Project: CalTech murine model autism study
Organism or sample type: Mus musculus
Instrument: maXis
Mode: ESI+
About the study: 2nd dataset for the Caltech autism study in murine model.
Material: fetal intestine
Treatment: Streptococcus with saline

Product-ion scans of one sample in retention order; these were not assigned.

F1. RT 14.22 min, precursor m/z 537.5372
strong (>30%): 282.280 537.538
medium (5-30%): 281.295 283.284 299.306
weak (<5%): 300.310

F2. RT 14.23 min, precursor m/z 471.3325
strong (>30%): 471.330
medium (5-30%): 203.119 208.908 216.916 317.928 469.322
weak (<5%): 135.007 162.908 280.799 318.111 344.866 452.307 466.288 468.539

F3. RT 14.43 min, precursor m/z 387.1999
strong (>30%): 385.257 387.203
medium (5-30%): 80.922 150.025 190.882 216.928 218.936 295.186 339.357 341.190 342.199 385.176 385.217 385.298

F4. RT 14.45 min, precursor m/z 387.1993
strong (>30%): 385.256 387.202
medium (5-30%): 80.947 90.975 99.096 150.934 156.010 158.965 177.020 216.923 341.209
weak (<5%): 171.117 217.022 283.155

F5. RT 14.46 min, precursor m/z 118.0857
strong (>30%): 118.085
medium (5-30%): 106.018 115.962

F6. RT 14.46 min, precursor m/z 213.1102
strong (>30%): 130.085 213.109
medium (5-30%): 131.090 170.190

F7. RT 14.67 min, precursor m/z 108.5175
strong (>30%): 97.008 98.013 106.014
medium (5-30%): 87.003 88.007 89.012 89.949 95.994 96.011 97.950 98.944 100.038 100.092

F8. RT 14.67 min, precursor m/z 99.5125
strong (>30%): 88.005 97.010
medium (5-30%): 98.009
weak (<5%): 79.000

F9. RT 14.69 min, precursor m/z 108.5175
strong (>30%): 87.005 96.009 98.012
medium (5-30%): 78.000 87.920 88.004 96.968 97.011 97.949 105.017 106.013
weak (<5%): 82.996 95.031 107.013

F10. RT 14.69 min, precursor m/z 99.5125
strong (>30%): 97.010 98.008
medium (5-30%): 77.999 87.005 88.005 89.000 96.010
weak (<5%): 74.940

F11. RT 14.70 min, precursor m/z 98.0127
strong (>30%): 86.006 87.005 88.006 96.009 98.013
medium (5-30%): 78.999 84.005 90.950 92.986 95.012

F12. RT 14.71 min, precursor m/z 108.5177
strong (>30%): 87.005 96.009 98.014
medium (5-30%): 77.996 90.948 95.012 95.032 97.009 99.015 105.014 106.013
weak (<5%): 107.017

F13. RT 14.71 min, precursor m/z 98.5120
strong (>30%): 87.004 96.010 97.009
medium (5-30%): 78.000 86.007 88.012 90.948 95.011 96.988

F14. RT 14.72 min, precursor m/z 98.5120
strong (>30%): 87.004 96.009 97.011
medium (5-30%): 77.997 79.019 95.010
weak (<5%): 96.989

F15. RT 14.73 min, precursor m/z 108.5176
strong (>30%): 87.004 96.009
medium (5-30%): 86.005 95.012 98.013
weak (<5%): 77.995 105.018

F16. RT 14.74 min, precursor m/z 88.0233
strong (>30%): 77.000 78.072 84.002 86.006

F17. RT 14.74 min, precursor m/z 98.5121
strong (>30%): 87.004 96.010
medium (5-30%): 88.003 90.947 95.012 97.010
weak (<5%): 82.996 86.967

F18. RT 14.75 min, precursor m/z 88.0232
strong (>30%): 77.999 86.008
medium (5-30%): 77.004 85.964

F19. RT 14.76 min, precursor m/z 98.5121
strong (>30%): 87.004 96.010
medium (5-30%): 77.999 88.006 97.008
weak (<5%): 86.006 90.948

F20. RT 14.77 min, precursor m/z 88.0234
strong (>30%): 78.000 86.007
medium (5-30%): 77.000

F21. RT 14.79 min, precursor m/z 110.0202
strong (>30%): 87.004 96.009 99.013
medium (5-30%): 95.011 98.014 105.016 110.018
weak (<5%): 108.019

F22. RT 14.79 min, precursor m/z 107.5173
strong (>30%): 86.007 95.013
medium (5-30%): 77.001 84.016 87.004 88.899 88.952 91.955 94.013 96.009 97.952 98.015 99.127

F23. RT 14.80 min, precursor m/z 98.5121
strong (>30%): 87.005 96.010
medium (5-30%): 86.007 90.947 95.013
weak (<5%): 97.009

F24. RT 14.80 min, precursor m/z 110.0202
strong (>30%): 87.004 96.009 99.013
medium (5-30%): 77.999 86.007 95.011 97.010 98.014 105.015 108.019 110.020
weak (<5%): 99.947

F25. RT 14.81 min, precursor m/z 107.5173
strong (>30%): 87.003 95.011 102.027
medium (5-30%): 74.942 84.014 86.015 88.952 96.007 97.956 98.054 99.083 104.015 105.029 105.059

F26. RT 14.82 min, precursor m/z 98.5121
strong (>30%): 87.004 96.009
medium (5-30%): 90.948
weak (<5%): 95.012

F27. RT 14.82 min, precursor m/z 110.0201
strong (>30%): 87.004 96.009 99.013
medium (5-30%): 77.999 98.014 105.015 110.020
weak (<5%): 95.012

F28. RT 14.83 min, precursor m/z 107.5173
strong (>30%): 86.007
medium (5-30%): 75.943 82.979 82.995 84.014 87.003 92.020 93.023 95.011 96.010 97.950 98.015

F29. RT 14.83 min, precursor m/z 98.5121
strong (>30%): 87.004 96.009
medium (5-30%): 95.011
weak (<5%): 90.948 97.009

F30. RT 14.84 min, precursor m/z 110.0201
strong (>30%): 87.004 96.010 99.013
medium (5-30%): 77.999 95.012 97.010 98.014 105.014 108.018 110.020
weak (<5%): 86.006

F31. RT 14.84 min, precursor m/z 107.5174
strong (>30%): 77.001 86.005 87.004 95.012 96.009
medium (5-30%): 88.948 90.946 91.932 93.022 94.020 97.949 98.012 104.999

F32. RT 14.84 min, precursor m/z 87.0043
strong (>30%): 84.014 87.003

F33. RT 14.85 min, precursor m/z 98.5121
strong (>30%): 87.004 96.009
medium (5-30%): 77.999 90.948 95.011
weak (<5%): 86.008

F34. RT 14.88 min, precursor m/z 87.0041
strong (>30%): 77.003 85.005 87.004

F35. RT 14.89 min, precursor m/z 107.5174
strong (>30%): 86.007 87.002 93.024 95.013 96.008 98.014 100.991 105.010 105.030
medium (5-30%): 95.999 104.015

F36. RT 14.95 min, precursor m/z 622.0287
strong (>30%): 622.028
medium (5-30%): 191.966 246.926 269.935 274.942 287.950 288.934 289.944 352.949 373.965 411.978 413.979 455.986
weak (<5%): 229.924

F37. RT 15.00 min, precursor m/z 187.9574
strong (>30%): 136.952 163.940 181.953
medium (5-30%): 105.933 113.963 114.973 118.943 119.954 129.949 135.947 145.930 153.957 154.963 159.967

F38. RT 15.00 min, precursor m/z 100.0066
strong (>30%): 87.004 96.009
medium (5-30%): 76.930 81.940 86.911 88.020 88.999 90.947 97.011 98.007
weak (<5%): 88.004 89.949 96.132 97.027

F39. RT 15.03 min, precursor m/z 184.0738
strong (>30%): 97.970 113.964 117.980 131.976 141.960 159.972 163.946 181.951
medium (5-30%): 115.981 116.971 119.950 153.959 161.946 177.982
